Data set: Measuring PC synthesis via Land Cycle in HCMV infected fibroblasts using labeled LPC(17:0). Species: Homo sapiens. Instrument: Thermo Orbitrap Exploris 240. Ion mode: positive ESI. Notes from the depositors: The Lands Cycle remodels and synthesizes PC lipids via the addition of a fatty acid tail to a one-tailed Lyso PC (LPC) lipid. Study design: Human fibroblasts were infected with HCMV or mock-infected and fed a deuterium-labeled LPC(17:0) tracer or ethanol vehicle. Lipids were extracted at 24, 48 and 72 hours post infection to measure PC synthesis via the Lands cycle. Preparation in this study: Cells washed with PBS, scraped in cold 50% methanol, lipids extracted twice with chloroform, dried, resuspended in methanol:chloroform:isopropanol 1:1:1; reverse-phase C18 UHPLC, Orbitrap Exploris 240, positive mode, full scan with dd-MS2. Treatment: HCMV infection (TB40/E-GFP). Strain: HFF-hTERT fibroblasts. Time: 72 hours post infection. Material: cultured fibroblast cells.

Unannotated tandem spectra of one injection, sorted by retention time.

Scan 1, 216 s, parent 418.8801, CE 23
peak_mz  Relative (%)
96.012  95
202.951  93
240.026  100

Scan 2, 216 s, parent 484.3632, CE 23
peak_mz  Relative (%)
67.379  100
70.577  91
83.058  83
100.638  84
103.362  85
111.730  82
112.395  79
159.968  85
308.936  82

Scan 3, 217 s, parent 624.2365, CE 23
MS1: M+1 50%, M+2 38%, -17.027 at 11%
peak_mz  Relative (%)
191.239  90
239.094  97
289.716  84
298.357  83
535.790  100

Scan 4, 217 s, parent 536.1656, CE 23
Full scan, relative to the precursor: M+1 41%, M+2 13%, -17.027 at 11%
peak_mz  Relative (%)
116.158  31
172.144  29
206.799  31
281.051  87
299.062  100
415.037  40
456.037  30
473.014  34
494.809  31
503.110  48

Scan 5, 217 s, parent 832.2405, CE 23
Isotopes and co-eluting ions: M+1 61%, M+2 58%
peak_mz  Relative (%)
93.858  6
167.173  7
169.935  6
221.085  13
239.096  16
248.111  7
281.052  14
299.062  31
355.070  100
365.240  8
429.090  13
491.556  7

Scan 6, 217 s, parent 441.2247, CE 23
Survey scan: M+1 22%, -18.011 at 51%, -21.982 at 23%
peak_mz  Relative (%)
53.054  4
87.043  4
139.922  4
160.118  5
293.246  5
370.000  4
414.756  4
441.225  100

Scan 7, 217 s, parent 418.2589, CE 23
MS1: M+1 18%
peak_mz  Relative (%)
66.948  93
100.953  95
256.725  100
281.323  87
384.233  85

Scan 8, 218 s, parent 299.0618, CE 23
peak_mz  Relative (%)
53.966  38
83.085  45
199.074  58
202.089  74
202.891  43
253.195  41
299.062  100

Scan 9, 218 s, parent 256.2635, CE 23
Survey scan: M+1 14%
peak_mz  Relative (%)
256.069  1
256.263  100

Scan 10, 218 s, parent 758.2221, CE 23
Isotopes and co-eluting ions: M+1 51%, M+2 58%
peak_mz  Relative (%)
80.948  5
137.982  4
145.071  4
149.045  16
151.970  4
167.056  11
180.057  5
221.084  23
225.043  10
239.096  15
258.997  5
281.052  36
299.040  6
299.062  100
313.115  6
341.019  14
355.070  37
359.028  40
415.037  37
429.088  62
468.755  5
503.108  65
624.776  5
626.121  4
758.221  5

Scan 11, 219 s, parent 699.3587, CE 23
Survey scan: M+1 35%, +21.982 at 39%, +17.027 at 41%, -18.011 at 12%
peak_mz  Relative (%)
80.948  80
92.055  59
120.077  56
154.844  58
166.950  63
221.084  100
295.103  91
347.088  62
422.885  69
571.155  66

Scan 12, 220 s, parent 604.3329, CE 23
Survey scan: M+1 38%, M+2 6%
peak_mz  Relative (%)
165.797  82
170.833  78
188.010  79
311.105  78
314.719  100
434.007  85

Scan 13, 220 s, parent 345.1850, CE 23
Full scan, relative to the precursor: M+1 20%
peak_mz  Relative (%)
59.992  96
62.916  96
66.058  100
66.929  83
90.051  100
184.893  97
212.126  89
216.098  84

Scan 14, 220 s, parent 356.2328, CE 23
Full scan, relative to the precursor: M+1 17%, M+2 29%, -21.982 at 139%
peak_mz  Relative (%)
73.047  14
91.057  7
193.828  6
230.849  6
285.010  9
286.010  15
320.256  100
356.231  18

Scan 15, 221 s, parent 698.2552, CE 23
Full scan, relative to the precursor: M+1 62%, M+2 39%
peak_mz  Relative (%)
80.948  65
202.089  100
221.085  73
239.095  70
245.175  57
295.102  65
337.929  52
369.122  79
535.443  62

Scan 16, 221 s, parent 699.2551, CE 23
peak_mz  Relative (%)
80.948  95
82.945  92
99.089  90
163.114  75
165.109  79
303.708  98
369.123  100
459.988  91
556.530  83

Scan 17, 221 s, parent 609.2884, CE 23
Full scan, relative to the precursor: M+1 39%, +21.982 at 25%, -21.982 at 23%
peak_mz  Relative (%)
182.911  3
190.784  4
207.062  4
258.182  4
299.060  5
317.876  4
355.070  21
553.224  4
577.263  8
609.288  100

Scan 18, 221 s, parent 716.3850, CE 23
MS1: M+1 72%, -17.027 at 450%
peak_mz  Relative (%)
80.948  100
82.945  69
115.090  65
151.005  71
179.916  66
254.970  72
298.834  67
484.826  65
580.822  71

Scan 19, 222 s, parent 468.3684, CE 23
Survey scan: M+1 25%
peak_mz  Relative (%)
72.102  14
81.897  17
104.107  16
184.073  100
263.237  33
280.264  38
468.367  36

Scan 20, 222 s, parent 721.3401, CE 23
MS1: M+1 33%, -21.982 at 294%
peak_mz  Relative (%)
80.948  7
141.147  5
176.042  4
209.158  4
245.054  5
281.306  5
323.138  4
330.701  5
341.292  5
350.924  5
372.943  5
399.865  5
420.376  4
575.245  22
610.754  5
649.319  7
721.341  100

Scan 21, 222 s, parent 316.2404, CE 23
peak_mz  Relative (%)
56.896  65
65.906  72
82.952  71
139.994  77
142.161  72
213.107  88
224.276  74
245.226  100
263.236  100
316.238  87

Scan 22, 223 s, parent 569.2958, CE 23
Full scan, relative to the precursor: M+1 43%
peak_mz  Relative (%)
104.012  79
383.871  95
433.407  98
446.810  100

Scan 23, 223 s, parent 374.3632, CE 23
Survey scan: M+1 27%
peak_mz  Relative (%)
74.107  5
87.967  5
100.015  6
116.042  5
140.097  5
256.934  5
266.112  5
358.069  8
374.365  100

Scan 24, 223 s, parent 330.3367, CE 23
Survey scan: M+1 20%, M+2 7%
peak_mz  Relative (%)
330.337  100

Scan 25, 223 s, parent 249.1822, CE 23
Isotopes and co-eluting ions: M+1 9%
peak_mz  Relative (%)
63.960  3
157.972  3
220.986  3
249.183  100

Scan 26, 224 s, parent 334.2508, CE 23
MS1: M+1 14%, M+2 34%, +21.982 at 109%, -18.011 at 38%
peak_mz  Relative (%)
51.932  77
60.093  99
83.980  78
122.034  100
139.050  86
265.739  83
330.170  85

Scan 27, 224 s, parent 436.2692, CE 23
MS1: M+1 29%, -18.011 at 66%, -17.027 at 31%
peak_mz  Relative (%)
88.073  100
163.029  98
200.981  84
203.854  99

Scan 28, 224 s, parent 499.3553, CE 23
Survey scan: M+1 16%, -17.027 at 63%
peak_mz  Relative (%)
104.107  9
161.142  9
184.073  100
211.221  9
229.285  9
499.354  22

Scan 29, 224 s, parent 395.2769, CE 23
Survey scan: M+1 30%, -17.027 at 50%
peak_mz  Relative (%)
77.899  8
104.005  8
200.174  7
259.864  7
309.043  7
395.277  100

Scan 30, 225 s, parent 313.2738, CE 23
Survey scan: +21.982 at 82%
peak_mz  Relative (%)
84.889  35
105.034  64
147.057  41
157.198  35
274.879  35
299.063  38
313.273  100

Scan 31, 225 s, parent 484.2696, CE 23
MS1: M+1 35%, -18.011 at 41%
peak_mz  Relative (%)
84.105  28
102.983  30
153.905  32
213.865  34
321.323  34
335.291  38
470.296  38
484.275  100

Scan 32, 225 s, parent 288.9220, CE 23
peak_mz  Relative (%)
90.977  60
220.935  100
249.243  29

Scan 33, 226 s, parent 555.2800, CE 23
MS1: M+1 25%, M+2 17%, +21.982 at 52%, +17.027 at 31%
peak_mz  Relative (%)
65.086  90
147.910  88
179.172  94
299.944  93
367.989  100
529.912  95

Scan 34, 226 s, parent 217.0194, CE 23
peak_mz  Relative (%)
48.954  22
118.836  23
132.969  22
169.040  24
199.009  24
203.004  63
205.154  23
217.019  100

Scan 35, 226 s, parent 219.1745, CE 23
peak_mz  Relative (%)
54.949  7
75.042  6
79.909  5
82.932  5
131.107  6
132.121  6
177.091  6
219.174  100

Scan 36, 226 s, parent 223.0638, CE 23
peak_mz  Relative (%)
67.061  11
77.992  11
122.141  11
196.226  10
223.063  100

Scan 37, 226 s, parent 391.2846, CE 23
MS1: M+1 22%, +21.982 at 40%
peak_mz  Relative (%)
133.955  84
135.073  96
162.194  85
271.144  83
284.160  83
324.773  86
351.999  100

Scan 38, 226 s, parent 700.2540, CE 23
peak_mz  Relative (%)
80.948  100
108.052  78
123.976  81
129.164  77
206.764  88
224.022  76
275.250  83
420.234  90
456.068  82
528.291  83
585.208  94
689.551  79

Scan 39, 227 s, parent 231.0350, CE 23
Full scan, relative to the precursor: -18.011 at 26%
peak_mz  Relative (%)
111.074  23
201.025  28
217.020  72
231.035  100

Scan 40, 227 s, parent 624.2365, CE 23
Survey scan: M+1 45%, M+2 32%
peak_mz  Relative (%)
88.913  80
197.843  100
239.096  96
311.040  95
391.112  85
